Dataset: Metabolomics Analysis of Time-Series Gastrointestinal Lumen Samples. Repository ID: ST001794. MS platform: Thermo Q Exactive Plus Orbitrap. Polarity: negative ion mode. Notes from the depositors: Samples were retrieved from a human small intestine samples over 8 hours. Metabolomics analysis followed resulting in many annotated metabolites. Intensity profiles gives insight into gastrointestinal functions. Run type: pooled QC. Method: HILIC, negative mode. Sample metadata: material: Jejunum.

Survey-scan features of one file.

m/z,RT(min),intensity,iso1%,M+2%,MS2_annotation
163.0383,1.48,9.3e5,-,-,
187.0959,1.49,9.2e6,10,-,Azelaic acid; C9H16O4 [M-H]-
258.0064,1.49,2.3e6,-,-,
230.0113,1.50,1.1e8,8,4,C8H8NO5S-
461.0309,1.50,2.9e6,17,6,C16H17N2O10S2-
150.0540,1.50,2.4e6,9,-,
506.0884,1.50,1.0e6,22,-,
309.9682,1.50,9.5e5,-,-,
91.0020,1.50,8.9e5,-,-,
447.0581,1.50,8.4e5,16,-,C17H19O12S-
139.0053,1.51,6.1e6,-,-,
251.0111,1.51,3.9e6,21,-,
429.0475,1.51,3.8e6,20,2,C17H17O11S-
214.1433,1.51,1.6e6,8,-,C11H20NO3-
138.0543,1.51,7.7e5,-,-,
260.0221,1.51,6.5e6,10,4,C9H10NO6S-
377.0682,1.51,1.7e6,-,-,C18H17O7S-
200.1277,1.51,1.1e6,-,-,
242.0114,1.51,8.8e5,-,-,C9H8NO5S-
499.3077,1.51,8.5e5,33,-,
228.0084,1.51,7.9e5,-,-,
173.0802,1.51,7.4e5,9,-,
163.0231,1.52,9.4e5,-,-,
413.1622,1.53,7.5e5,-,-,
61.9867,1.56,9.8e5,-,-,
115.9190,1.59,8.8e5,-,-,
179.0558,1.62,2.3e6,7,1,C7H7N4O2-
100.9319,1.62,1.8e6,-,-,
115.9190,1.63,9.4e5,-,-,
258.9905,1.66,9.2e6,10,4,C9H7O7S-
82.9524,1.67,7.8e5,-,-,
85.0278,1.70,7.5e6,4,1,
91.0020,1.70,8.7e5,-,-,
129.0175,1.71,2.9e7,6,-,
251.0112,1.71,1.7e6,23,-,
230.0114,1.72,1.3e7,8,4,C8H9NO5S [M-H]-
85.0278,1.72,7.6e6,5,-,
115.0019,1.74,6.5e6,5,-,
129.0175,1.76,2.9e7,6,1,
85.0278,1.76,7.5e6,5,-,
